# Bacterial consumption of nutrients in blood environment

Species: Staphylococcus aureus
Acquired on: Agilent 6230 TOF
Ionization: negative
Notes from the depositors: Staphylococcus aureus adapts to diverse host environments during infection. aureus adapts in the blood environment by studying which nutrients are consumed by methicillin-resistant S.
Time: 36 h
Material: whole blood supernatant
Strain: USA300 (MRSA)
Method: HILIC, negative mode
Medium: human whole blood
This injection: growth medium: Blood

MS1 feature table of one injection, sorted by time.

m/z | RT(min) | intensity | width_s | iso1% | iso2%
158.079 | 1.17 | 2.8e4 | 6 | - | -
136.944 | 1.17 | 2.7e4 | 17 | - | -
144.034 | 1.17 | 2.3e4 | 7 | - | -
234.040 | 1.17 | 1.8e4 | 7 | - | -
116.957 | 1.17 | 1.5e4 | 14 | - | -
259.814 | 1.17 | 1.5e4 | 6 | - | -
158.845 | 1.17 | 1.4e4 | 4 | - | -
63.992 | 1.18 | 3.2e4 | 13 | - | -
390.174 | 1.18 | 2.6e4 | 6 | - | -
107.992 | 1.18 | 2.6e4 | 15 | - | -
176.836 | 1.18 | 2.6e4 | 4 | - | -
257.817 | 1.18 | 2.3e4 | 9 | - | -
62.988 | 1.18 | 2.2e4 | 12 | - | -
222.788 | 1.18 | 2.0e4 | 11 | - | -
224.787 | 1.18 | 1.7e4 | 9 | - | -
69.999 | 1.18 | 1.6e4 | 16 | - | -
428.123 | 1.18 | 1.3e4 | 4 | - | -
255.821 | 1.18 | 1.3e4 | 6 | - | -
249.967 | 1.18 | 1.0e4 | 7 | - | -
220.791 | 1.18 | 1.0e4 | 7 | - | -
171.058 | 1.18 | 8.6e3 | 10 | - | -
268.995 | 1.18 | 7.1e3 | 4 | - | -
245.050 | 1.20 | 3.5e4 | 10 | - | -
182.030 | 1.20 | 3.3e4 | 9 | - | -
261.056 | 1.20 | 2.8e4 | 5 | - | -
330.060 | 1.20 | 2.2e4 | 7 | - | -
303.047 | 1.20 | 2.1e4 | 8 | - | -
341.063 | 1.20 | 1.8e4 | 8 | - | -
344.076 | 1.20 | 1.6e4 | 6 | - | -
407.116 | 1.20 | 1.4e4 | 5 | - | -
400.091 | 1.20 | 1.2e4 | 5 | - | -
351.065 | 1.20 | 1.2e4 | 9 | - | -
373.082 | 1.20 | 1.1e4 | 6 | - | -
381.114 | 1.20 | 1.1e4 | 8 | - | -
265.139 | 1.20 | 8.9e3 | 4 | - | -
341.199 | 1.20 | 7.8e3 | 7 | - | -
291.053 | 1.22 | 2.8e4 | 7 | - | -
365.056 | 1.22 | 1.9e4 | 10 | - | -
142.989 | 1.22 | 1.7e4 | 5 | - | -
130.049 | 1.22 | 1.7e4 | 10 | - | -
146.043 | 1.22 | 1.6e4 | 8 | - | -
325.079 | 1.22 | 1.4e4 | 5 | - | -
410.139 | 1.22 | 1.3e4 | 10 | - | -
364.080 | 1.22 | 1.3e4 | 5 | - | -
353.067 | 1.22 | 1.0e4 | 9 | - | -
461.099 | 1.22 | 9.9e3 | 6 | - | -
332.083 | 1.22 | 9.8e3 | 6 | - | -
238.987 | 1.22 | 9.7e3 | 9 | - | -
733.286 | 1.22 | 8.6e3 | 8 | - | -
418.113 | 1.22 | 8.1e3 | 4 | - | -
72.991 | 1.22 | 7.9e3 | 7 | - | -
274.070 | 1.22 | 7.2e3 | 5 | - | -
1038.008 | 1.22 | 7.0e3 | 5 | - | -
140.995 | 1.23 | 3.3e4 | 7 | - | -
338.108 | 1.23 | 2.8e4 | 7 | - | -
87.008 | 1.23 | 2.5e4 | 16 | - | -
396.147 | 1.23 | 2.2e4 | 7 | - | -
144.922 | 1.23 | 2.0e4 | 7 | - | -
331.066 | 1.23 | 1.9e4 | 7 | - | -
476.157 | 1.23 | 1.8e4 | 8 | - | -
155.864 | 1.23 | 1.7e4 | 9 | - | -
514.245 | 1.23 | 1.7e4 | 6 | - | -
528.255 | 1.23 | 1.5e4 | 6 | - | -
225.050 | 1.23 | 1.4e4 | 7 | - | -
500.227 | 1.23 | 1.4e4 | 5 | - | -
519.161 | 1.23 | 1.3e4 | 9 | - | -
339.067 | 1.23 | 1.0e4 | 5 | - | -
183.918 | 1.23 | 9.9e3 | 8 | - | -
237.077 | 1.23 | 9.7e3 | 6 | - | -
403.091 | 1.23 | 9.7e3 | 4 | - | -
382.095 | 1.23 | 9.0e3 | 6 | - | -
820.316 | 1.23 | 8.9e3 | 4 | - | -
376.161 | 1.25 | 3.7e4 | 10 | - | -
298.028 | 1.25 | 3.7e4 | 7 | - | -
443.177 | 1.25 | 3.2e4 | 11 | - | -
160.058 | 1.25 | 2.9e4 | 10 | - | -
362.065 | 1.25 | 2.9e4 | 7 | - | -
223.045 | 1.25 | 2.8e4 | 11 | - | -
161.987 | 1.25 | 2.7e4 | 6 | - | -
485.281 | 1.25 | 2.6e4 | 7 | - | -
327.085 | 1.25 | 2.5e4 | 7 | - | -
153.867 | 1.25 | 2.4e4 | 10 | - | -
355.088 | 1.25 | 2.4e4 | 5 | - | -
313.162 | 1.25 | 2.1e4 | 9 | - | -
270.047 | 1.25 | 2.1e4 | 8 | - | -
340.072 | 1.25 | 1.8e4 | 7 | - | -
392.125 | 1.25 | 1.8e4 | 8 | - | -
327.181 | 1.25 | 1.6e4 | 14 | - | -
116.034 | 1.25 | 1.5e4 | 9 | - | -
368.151 | 1.25 | 1.4e4 | 4 | - | -
378.153 | 1.25 | 1.4e4 | 7 | - | -
296.043 | 1.25 | 1.2e4 | 7 | - | -
409.132 | 1.25 | 1.2e4 | 7 | - | -
276.095 | 1.25 | 1.2e4 | 4 | - | -
423.145 | 1.25 | 1.2e4 | 6 | - | -
499.202 | 1.25 | 1.2e4 | 8 | - | -
427.178 | 1.25 | 1.1e4 | 6 | - | -
503.211 | 1.25 | 1.1e4 | 4 | - | -
560.193 | 1.25 | 7.6e3 | 5 | - | -
270.736 | 1.25 | 7.4e3 | 6 | - | -
